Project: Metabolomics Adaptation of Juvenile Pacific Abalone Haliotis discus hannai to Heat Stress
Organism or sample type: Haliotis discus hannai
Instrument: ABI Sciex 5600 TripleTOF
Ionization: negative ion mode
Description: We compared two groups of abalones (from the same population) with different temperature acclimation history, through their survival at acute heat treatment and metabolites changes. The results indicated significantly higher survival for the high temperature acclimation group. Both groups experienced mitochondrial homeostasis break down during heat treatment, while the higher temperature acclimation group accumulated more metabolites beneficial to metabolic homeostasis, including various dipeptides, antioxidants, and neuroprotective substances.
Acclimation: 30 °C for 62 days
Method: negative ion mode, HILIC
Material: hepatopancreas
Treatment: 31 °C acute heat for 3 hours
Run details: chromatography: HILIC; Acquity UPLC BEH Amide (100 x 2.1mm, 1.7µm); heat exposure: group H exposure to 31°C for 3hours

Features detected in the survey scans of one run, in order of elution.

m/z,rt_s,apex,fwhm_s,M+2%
367.091,61,7.4e2,6,-
268.026,61,1.8e3,4,-
368.237,61,1.8e3,4,-
581.420,61,1.5e3,5,-
97.952,61,1.5e3,5,-
420.204,61,1.3e3,4,-
549.955,62,1.0e3,4,-
446.237,62,9.4e2,3,-
234.996,62,2.1e3,16,-
410.125,62,1.9e3,6,-
294.196,62,1.7e3,5,-
163.904,62,1.5e3,3,-
355.242,62,1.5e3,4,-
277.232,62,1.2e3,5,-
491.048,62,1.1e3,8,-
145.057,62,9.6e2,7,-
441.025,62,9.5e2,3,-
504.122,62,8.6e2,5,-
119.617,62,7.9e2,5,-
389.227,63,2.1e3,5,-
318.114,63,1.9e3,3,-
286.088,63,1.8e3,12,-
424.275,63,1.7e3,3,-
224.035,63,1.4e3,3,-
479.184,63,1.2e3,3,-
615.216,63,7.9e2,4,-
553.950,63,7.9e2,4,-
114.939,64,1.9e3,7,-
249.983,64,1.8e3,3,-
254.028,64,1.8e3,6,-
207.148,64,1.6e3,4,-
498.278,64,1.5e3,6,-
480.118,64,1.4e3,4,-
176.009,64,7.9e2,6,-
155.985,64,7.9e2,5,-
341.213,64,2.0e3,6,-
480.235,64,1.9e3,10,-
412.201,64,1.8e3,4,-
388.031,64,1.4e3,12,-
193.133,64,1.4e3,4,-
285.198,65,2.0e3,7,-
320.132,65,1.9e3,8,-
515.335,65,1.7e3,8,-
207.023,65,1.5e3,12,-
310.225,65,1.4e3,9,-
295.243,65,1.4e3,9,-
277.228,65,1.4e3,6,-
388.163,65,1.3e3,11,-
368.230,65,1.3e3,3,-
482.244,65,1.1e3,5,-
157.928,65,9.1e2,9,-
273.198,66,2.0e3,3,-
403.196,66,1.9e3,8,-
286.051,66,1.9e3,7,-
272.175,66,1.8e3,5,-
369.201,66,1.5e3,4,-
406.245,66,1.3e3,8,-
512.263,66,1.1e3,10,-
219.184,66,1.9e3,5,-
539.227,66,1.5e3,7,-
308.039,66,1.5e3,11,-
321.054,66,1.5e3,12,-
264.067,66,1.4e3,9,-
415.238,66,1.4e3,5,-
256.041,66,1.3e3,8,-
305.057,66,1.3e3,4,-
451.219,67,1.9e3,7,-
322.058,67,1.3e3,14,-
292.102,67,1.1e3,5,-
271.053,67,1.1e3,7,-
593.233,67,1.1e3,7,-
145.031,68,2.0e3,5,-
591.242,68,2.0e3,12,-
187.047,68,1.8e3,11,-
275.126,68,1.6e3,5,-
309.080,68,1.6e3,7,-
172.497,68,1.4e3,8,-
729.303,68,1.3e3,8,-
403.204,68,1.1e3,8,-
697.338,68,8.1e2,6,-
322.184,69,1.9e3,11,-
386.147,69,1.8e3,6,-
559.299,69,1.7e3,6,-
680.257,69,1.5e3,3,-
279.209,69,1.5e3,6,-
530.252,69,1.4e3,4,-
546.251,69,1.2e3,6,-
270.228,69,1.1e3,7,-
468.194,69,1.1e3,10,-
498.278,69,1.0e3,3,-
607.283,69,9.5e2,7,-
725.272,69,9.3e2,9,-
89.969,69,9.0e2,7,-
695.343,69,1.8e3,6,-
704.298,69,1.8e3,9,-
299.272,69,1.6e3,4,-
460.261,69,1.4e3,4,-
502.110,69,1.0e3,6,-
605.264,69,9.5e2,8,-
338.258,70,1.1e3,10,-
480.227,70,1.1e3,5,-
1105.531,70,8.2e2,4,-
566.276,71,1.6e3,9,-
619.262,71,1.6e3,12,-
394.312,71,1.5e3,5,-
1065.558,71,1.3e3,4,-
511.243,71,1.3e3,8,-
210.995,71,1.2e3,3,-
756.264,71,8.3e2,4,-
421.063,71,2.0e3,6,-
358.984,71,1.7e3,4,-
189.006,71,1.7e3,17,-
273.071,71,1.5e3,3,-
597.279,71,1.4e3,5,-
580.286,71,1.2e3,6,-
603.257,71,1.1e3,9,-
374.865,71,1.1e3,4,-
373.213,71,1.1e3,4,-
115.925,71,9.4e2,16,-
551.283,71,8.9e2,4,-
705.295,71,8.8e2,7,-
395.237,72,2.0e3,5,-
162.063,72,1.7e3,11,-
367.266,72,1.2e3,4,-
146.569,72,1.1e3,6,-
582.271,72,9.6e2,7,-
167.115,72,9.2e2,6,-
621.289,73,1.3e3,7,-
368.121,73,1.2e3,7,-
307.019,73,1.0e3,4,-
432.137,73,8.8e2,4,-
347.201,74,1.8e3,11,-
621.281,74,1.5e3,9,-
498.284,74,1.1e3,5,-
470.283,74,1.0e3,4,-
525.218,74,9.2e2,4,-
481.265,74,1.8e3,4,-
537.279,74,1.3e3,3,-
502.314,74,9.5e2,6,-
403.288,74,8.7e2,4,-
546.306,74,7.8e2,4,-
404.202,74,7.0e2,6,-
378.080,75,1.2e3,3,-
